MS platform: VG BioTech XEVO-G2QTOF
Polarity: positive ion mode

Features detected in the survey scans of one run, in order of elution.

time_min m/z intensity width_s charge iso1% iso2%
0.83 1008.501 5.0e2 1 - - -
0.83 718.610 4.9e2 2 - - -
0.83 1175.423 4.7e2 1 1 117 -
0.83 1138.401 4.3e2 1 - - -
0.83 1304.346 4.2e2 1 - - -
0.83 886.540 4.1e2 2 - - -
0.83 1215.400 4.0e2 2 - - -
0.83 630.695 3.7e2 1 - - -
0.83 1344.337 3.6e2 1 1 64 -
0.83 881.578 3.6e2 1 - - -
0.83 884.544 8.0e2 1 - - -
0.83 968.515 6.8e2 1 - - -
0.83 550.686 6.0e2 2 - - -
0.83 1384.319 5.8e2 1 - - -
0.83 1004.514 5.7e2 1 - - -
0.83 1092.483 4.5e2 2 - - -
0.83 1172.429 4.0e2 1 - - -
0.83 1470.298 3.3e2 2 - - -
0.83 376.807 9.4e2 2 - - -
0.83 882.565 4.5e2 1 - - -
0.83 1092.465 4.3e2 1 1 71 -
0.83 1220.385 3.7e2 1 - - -
0.83 634.649 8.7e2 1 - - -
0.83 962.523 6.6e2 1 - - -
0.83 966.522 6.2e2 1 - - -
0.83 1136.417 5.3e2 1 1 45 60
0.83 1052.474 4.7e2 1 - - -
0.83 466.728 4.6e2 1 - - -
0.83 970.493 4.2e2 1 - - -
0.83 879.586 3.7e2 0 - - -
0.83 958.496 4.4e2 1 - - -
0.83 718.597 4.2e2 1 - - -
0.83 800.562 3.4e2 2 - - -
0.84 870.549 5.0e2 1 - - -
0.84 1052.454 3.6e2 1 - - -
0.84 1038.481 3.5e2 1 - - -
0.84 464.729 8.8e2 1 - - -
0.84 349.882 7.9e2 1 - - -
0.84 536.700 6.1e2 1 - - -
0.84 968.493 3.9e2 1 - - -
0.84 786.578 7.1e2 1 - - -
0.84 784.585 5.5e2 1 - - -
0.84 700.623 5.0e2 1 - - -
0.84 868.544 4.0e2 1 - - -
0.84 954.522 3.5e2 2 - - -
0.84 702.624 4.8e2 0 - - -
0.84 622.616 4.2e2 1 - - -
0.84 198.855 4.0e2 1 - - -
0.84 538.663 3.9e2 1 - - -
0.84 624.616 3.6e2 1 - - -
0.84 265.922 8.0e2 1 - - -
0.84 331.875 5.4e2 1 - - -
0.84 618.661 5.0e2 1 - - -
0.84 196.856 4.7e2 1 - - -
0.84 208.971 4.3e2 1 - - -
0.84 708.574 3.7e2 1 - - -
0.84 372.732 3.5e2 1 - - -
0.85 214.046 6.5e2 1 - - -
0.85 333.889 5.7e2 1 - - -
0.85 198.049 4.0e2 1 - - -
0.85 522.683 4.7e2 1 - - -
0.85 208.974 6.8e2 1 - - -
0.85 370.740 6.2e2 1 - - -
0.85 183.960 4.5e2 1 - - -
0.85 195.978 5.8e2 1 - - -
0.85 383.080 8.1e2 2 - - -
0.85 262.760 5.7e2 1 - - -
0.85 304.156 5.0e2 0 - - -
0.85 360.712 3.3e2 1 - - -
0.86 321.845 7.5e2 1 - - -
0.86 222.029 7.0e2 1 - - -
0.86 291.974 3.8e2 1 - - -
0.86 286.775 6.0e2 1 - - -
0.86 348.770 4.7e2 1 - - -
0.86 436.641 3.3e2 1 - - -
0.86 116.033 3.3e2 1 - - -
0.86 142.086 9.3e2 2 - - -
0.86 335.861 7.2e2 1 - - -
0.86 373.030 5.3e2 2 - - -
0.86 286.140 4.9e2 1 - - -
0.86 337.856 4.4e2 1 - - -
0.86 435.800 4.3e2 0 - - -
0.87 382.083 9.3e2 2 - - -
0.87 310.811 4.6e2 1 - - -
0.87 279.048 6.5e2 2 - - -
0.87 85.028 3.4e2 1 - - -
0.87 145.049 4.6e2 1 - - -
0.87 120.067 5.7e2 2 - - -
0.87 298.994 4.7e2 2 1 22 -
0.88 394.984 6.4e2 2 - - -
0.88 116.031 3.3e2 1 - - -
0.88 163.059 8.2e2 2 - - -
0.88 120.064 6.0e2 3 - - -
0.88 116.035 3.6e2 2 - - -
0.88 399.145 7.3e2 1 - - -
0.88 220.028 3.7e2 1 - - -
0.89 357.026 7.1e2 2 - - -
0.89 383.074 4.5e2 1 - - -
0.89 357.256 3.8e2 1 - - -
0.89 256.130 5.7e2 1 - - -
0.89 143.083 4.2e2 1 - - -
0.89 174.897 3.8e2 1 - - -
0.90 324.012 6.5e2 1 - - -
0.90 324.015 5.2e2 2 - - -
0.90 174.885 5.6e2 1 - - -
0.90 85.028 5.0e2 2 - - -
0.90 298.995 3.4e2 1 - - -
0.91 369.908 4.1e2 1 - - -
0.91 323.978 3.9e2 3 - - -
0.91 305.968 3.9e2 1 - - -
0.91 120.079 3.5e2 4 - - -
0.91 158.962 4.5e2 2 - - -
0.92 456.118 4.8e2 1 - - -
0.92 130.966 4.4e2 2 - - -
0.92 128.951 4.3e2 2 - - -
0.92 84.045 3.4e2 1 - - -
0.92 293.067 3.8e2 2 - - -
0.92 117.073 3.9e2 1 - - -
0.93 166.087 8.4e2 2 - - -
0.93 293.062 4.2e2 1 - - -
0.93 231.026 4.0e2 2 - - -
0.93 166.085 8.4e2 2 - - -
0.93 433.022 5.8e2 1 - - -
0.93 486.030 4.1e2 3 - - -
0.93 458.189 4.8e2 1 - - -
0.93 194.075 3.5e2 3 - - -
0.93 476.156 7.4e2 2 - - -
0.93 173.021 6.8e2 3 - - -
0.93 276.996 4.8e2 3 - - -
0.93 545.134 6.8e2 1 - - -
0.94 228.050 9.3e2 2 - - -
0.94 143.033 5.0e2 4 - - -
0.94 426.042 3.4e2 1 - - -
0.94 83.052 3.4e2 1 - - -
0.94 494.014 5.4e2 2 - - -
0.94 149.065 5.2e2 1 - - -
0.94 544.135 9.2e2 3 - - -
0.94 739.161 9.0e2 1 - - -
0.94 247.065 8.3e2 1 - - -
0.94 441.098 6.1e2 1 - - -
0.94 836.120 5.9e2 1 - - -
0.94 225.016 5.2e2 2 - - -
0.94 652.227 4.3e2 2 - - -
0.94 705.174 3.6e2 1 - - -
0.94 541.642 7.0e2 2 - - -
0.94 174.039 5.7e2 2 - - -
0.94 337.095 4.7e2 1 - - -
0.94 186.076 4.3e2 3 - - -
0.94 577.099 3.7e2 1 - - -
0.94 115.039 9.6e2 4 - - -
0.94 279.049 8.2e2 1 - - -
0.94 476.165 6.6e2 1 - - -
0.94 294.005 6.4e2 1 - - -
0.94 344.133 5.2e2 3 - - -
0.94 361.127 4.3e2 1 - - -
0.94 289.057 4.3e2 1 - - -
0.94 337.082 4.2e2 1 - - -
0.94 186.072 4.0e2 1 - - -
0.94 686.247 3.5e2 1 - - -
0.94 286.096 3.4e2 2 - - -
0.94 432.176 3.4e2 1 - - -
0.95 712.204 8.7e2 2 - - -
0.95 129.018 7.4e2 3 - - -
0.95 686.253 5.9e2 1 - - -
0.95 838.131 4.5e2 3 - - -
0.95 783.218 3.8e2 2 - - -
0.95 83.048 3.7e2 1 - - -
0.95 414.047 9.7e2 3 - - -
0.95 99.044 8.6e2 2 - - -
0.95 256.081 6.8e2 3 - - -
0.95 685.245 4.6e2 1 - - -
0.95 113.023 3.6e2 2 - - -
0.95 121.027 3.4e2 1 - - -
0.95 723.199 7.8e2 2 - - -
0.95 348.070 4.6e2 1 - - -
0.95 175.061 4.1e2 3 - - -
0.95 378.026 3.7e2 3 - - -
0.95 837.109 6.4e2 1 - - -
0.95 95.049 6.2e2 2 - - -
0.95 219.097 5.9e2 1 - - -
0.95 363.065 5.2e2 1 - - -
0.95 482.108 5.0e2 1 - - -
0.95 361.133 5.0e2 2 - - -
0.95 187.003 4.9e2 1 - - -
0.95 117.055 4.3e2 3 - - -
0.95 900.193 3.7e2 1 - - -
0.95 456.054 3.7e2 2 - - -
0.95 622.168 3.5e2 2 - - -
0.95 397.038 8.1e2 2 - - -
0.95 441.103 4.8e2 1 - - -
0.95 348.077 4.4e2 0 - - -
0.95 883.259 4.0e2 1 2 89 -
0.95 265.015 3.6e2 2 - - -
0.96 384.083 7.7e2 4 - - -
0.96 523.189 6.6e2 1 - - -
0.96 128.042 5.6e2 3 - - -
0.96 187.107 4.6e2 2 - - -
0.96 307.081 8.9e2 2 - - -
0.96 370.083 8.0e2 3 1 15 -
0.96 175.107 5.0e2 2 - - -
0.96 225.014 4.8e2 2 - - -
0.96 187.000 5.9e2 3 - - -
0.96 272.112 4.1e2 2 - - -
0.96 131.035 3.7e2 1 - - -
0.96 101.023 3.5e2 2 - - -
0.96 954.712 3.4e2 1 2 60 -
0.96 253.074 3.4e2 1 - - -
0.96 289.087 9.0e2 1 - - -
0.96 351.070 4.0e2 1 - - -
0.96 354.109 3.6e2 1 2 58 -
0.96 525.164 3.4e2 1 - - -
0.96 294.003 7.7e2 1 - - -
0.96 231.098 7.3e2 2 - - -
0.96 133.141 7.2e2 3 - - -
0.96 128.071 5.8e2 3 - - -
0.96 150.077 5.3e2 3 - - -
0.96 229.155 4.5e2 3 - - -
0.96 784.157 3.4e2 1 - - -
0.97 186.112 8.4e2 3 - - -
0.97 306.001 7.1e2 2 - - -
0.97 664.120 5.2e2 3 - - -
0.97 146.051 3.9e2 1 - - -
0.97 332.135 3.7e2 2 - - -
0.97 324.019 3.3e2 1 - - -
0.97 306.005 7.2e2 1 - - -
0.97 723.206 6.5e2 1 - - -
0.97 307.096 5.9e2 1 - - -
0.97 143.127 5.4e2 2 - - -
0.97 577.104 4.5e2 2 - - -
0.97 241.156 4.3e2 2 - - -
0.97 495.016 8.6e2 1 - - -
0.97 233.057 7.7e2 2 - - -
0.97 160.099 5.3e2 1 - - -
0.97 381.033 5.1e2 1 - - -
0.97 241.152 4.1e2 2 - - -
0.97 144.102 6.9e2 3 - - -
0.97 279.051 5.0e2 2 - - -
0.97 525.173 4.4e2 1 - - -
0.97 277.939 4.1e2 1 - - -
0.97 225.017 3.4e2 2 - - -
0.98 310.086 8.4e2 2 - - -
0.98 544.147 4.3e2 1 - - -
0.98 650.201 4.3e2 1 - - -
0.98 289.097 3.8e2 1 - - -
0.98 490.187 4.4e2 1 - - -
0.98 384.077 4.0e2 1 - - -
0.98 162.022 8.1e2 4 - - -
0.98 324.014 4.1e2 3 - - -
0.98 343.130 4.0e2 1 - - -
0.98 490.169 3.4e2 1 - - -
0.99 576.110 5.9e2 1 - - -
0.99 143.035 4.1e2 1 - - -
0.99 72.081 8.3e2 3 - - -
0.99 368.003 4.4e2 4 - - -
0.99 356.158 3.8e2 2 - - -
0.99 322.970 4.4e2 2 - - -
1.00 495.014 8.6e2 4 - - -
1.00 531.064 4.2e2 1 - - -
1.00 321.963 5.7e2 2 - - -
1.00 837.117 5.2e2 1 - - -
1.00 490.180 4.8e2 1 - - -
1.00 109.029 4.7e2 3 - - -
1.00 517.010 5.1e2 1 - - -
1.00 144.103 5.0e2 2 - - -
1.00 219.964 3.8e2 1 - - -
1.00 337.086 3.5e2 2 - - -
1.00 664.114 4.5e2 1 - - -
1.00 370.082 3.7e2 1 - - -
1.01 172.063 3.5e2 1 - - -
1.01 344.089 6.2e2 1 - - -
1.01 405.012 5.8e2 3 - - -
1.01 134.045 4.0e2 1 - - -
1.01 576.107 3.5e2 1 - - -
1.01 307.085 4.5e2 1 - - -
1.02 324.019 3.4e2 2 - - -
1.02 230.991 6.6e2 7 - - -
1.02 310.094 6.3e2 1 - - -
1.02 322.967 4.2e2 1 - - -
1.02 141.960 3.8e2 1 - - -
1.02 460.208 6.3e2 1 - - -
1.02 205.952 7.7e2 3 1 20 -
1.03 325.110 4.2e2 1 - - -
1.03 307.079 3.7e2 1 - - -
1.03 229.975 3.4e2 1 - - -
1.03 124.042 3.7e2 1 - - -
1.03 160.057 4.0e2 2 - - -
1.03 141.018 4.6e2 2 - - -
1.04 494.999 3.5e2 1 - - -
1.05 277.030 8.0e2 0 - - -
1.05 198.148 4.7e2 3 - - -
1.05 405.013 4.3e2 3 - - -
1.05 172.061 4.3e2 3 - - -
1.05 261.035 3.7e2 2 - - -
1.05 309.092 6.6e2 2 - - -
1.08 202.951 6.8e2 3 - - -
1.08 396.040 4.4e2 1 - - -
1.08 128.950 3.5e2 3 - - -
1.09 132.138 4.0e2 1 - - -
1.09 179.053 4.9e2 1 - - -
1.09 251.068 4.8e2 3 - - -
1.09 143.032 3.6e2 1 - - -
1.10 286.918 5.4e2 2 - - -
1.10 127.036 4.2e2 1 - - -
1.10 286.913 4.1e2 1 - - -
1.10 322.963 7.9e2 1 - - -
1.10 89.023 4.6e2 3 - - -
1.10 150.077 3.9e2 2 - - -
1.10 158.960 3.6e2 1 - - -
1.11 309.092 5.5e2 4 - - -
1.11 159.945 3.3e2 3 - - -
1.12 277.935 9.3e2 4 - - -
1.12 148.061 6.7e2 1 1 16 -
1.12 141.959 5.4e2 3 - - -
1.12 229.975 4.1e2 1 - - -
1.12 177.956 3.4e2 3 - - -
1.12 322.971 9.3e2 5 - - -
1.12 277.031 6.7e2 1 - - -
1.12 189.040 6.0e2 2 - - -
1.13 231.969 4.0e2 1 - - -
1.13 293.009 3.4e2 1 - - -
1.13 335.977 7.5e2 2 - - -
1.13 379.964 3.5e2 2 - - -
1.13 148.061 6.0e2 1 - - -
1.13 175.024 5.8e2 1 1 15 -
1.14 381.078 8.7e2 3 - - -
1.15 95.010 3.5e2 1 - - -
1.15 141.019 6.0e2 4 - - -
1.16 157.019 5.9e2 1 - - -
1.16 202.951 8.6e2 10 - - -
1.16 113.963 3.6e2 6 - - -
1.16 177.039 7.2e2 3 - - -
1.16 128.950 4.6e2 4 - - -
1.16 379.970 3.8e2 1 - - -
1.16 160.061 3.5e2 1 - - -
1.16 437.967 3.4e2 1 - - -
1.17 263.953 4.4e2 1 - - -
1.17 132.136 3.4e2 1 - - -
1.17 335.944 5.5e2 1 - - -
1.17 263.959 4.3e2 1 - - -
1.17 131.034 4.8e2 3 - - -
1.18 95.013 4.1e2 2 - - -
1.18 158.959 4.1e2 1 - - -
1.18 174.078 5.3e2 1 - - -
1.18 309.095 5.5e2 2 - - -
1.18 438.978 4.1e2 1 1 41 -
1.18 189.039 4.0e2 4 - - -
1.19 201.954 3.5e2 2 - - -
1.19 291.953 4.3e2 1 - - -
1.19 95.013 3.6e2 1 - - -
1.19 141.958 8.6e2 4 - - -
1.20 72.081 5.8e2 2 - - -
1.20 130.966 4.5e2 1 - - -
1.21 158.960 5.4e2 1 - - -
1.21 309.091 4.4e2 2 - - -
1.21 128.070 3.8e2 3 - - -
1.22 130.020 3.4e2 1 - - -
1.22 141.959 6.2e2 2 - - -
1.22 174.075 9.0e2 3 - - -
1.23 141.956 5.4e2 1 - - -
1.23 309.097 3.5e2 1 - - -
1.24 263.017 3.9e2 2 - - -
1.24 130.049 3.6e2 1 - - -
1.24 263.009 3.7e2 1 - - -
1.24 394.983 3.6e2 4 - - -
1.24 409.016 3.4e2 1 - - -
1.25 291.951 3.8e2 4 - - -
1.25 124.039 5.9e2 3 - - -
1.25 309.094 4.2e2 1 - - -
1.25 130.021 4.4e2 1 - - -
1.25 128.950 4.3e2 6 - - -
1.26 438.978 8.3e2 4 1 25 -
1.26 148.059 4.4e2 3 - - -
1.26 335.974 3.9e2 1 - - -
1.26 277.034 4.7e2 2 - - -
1.26 263.013 4.5e2 1 - - -
1.26 335.945 6.1e2 1 - - -
1.27 189.040 3.8e2 4 - - -
1.27 219.098 4.1e2 3 - - -
1.27 205.948 3.4e2 2 - - -
1.27 186.112 4.8e2 3 - - -
1.28 277.030 5.0e2 1 - - -
1.28 309.092 3.6e2 1 - - -
1.29 160.061 4.9e2 3 - - -
1.29 307.092 3.8e2 1 - - -
1.29 130.965 4.4e2 6 - - -
1.29 381.084 3.4e2 2 - - -
1.29 128.107 7.3e2 2 - - -
1.30 335.940 9.0e2 5 - - -
1.30 158.961 5.8e2 8 - - -
1.30 335.976 4.4e2 1 - - -
1.31 160.096 4.8e2 2 - - -
1.31 307.097 4.8e2 2 - - -
1.31 309.090 8.3e2 2 - - -
1.31 335.981 3.6e2 2 - - -
1.32 310.084 4.2e2 1 - - -
1.32 128.948 4.4e2 1 - - -
1.33 438.979 6.7e2 5 - - -
1.33 233.061 5.6e2 1 - - -
1.33 381.079 4.7e2 1 - - -
1.33 140.006 3.9e2 1 - - -
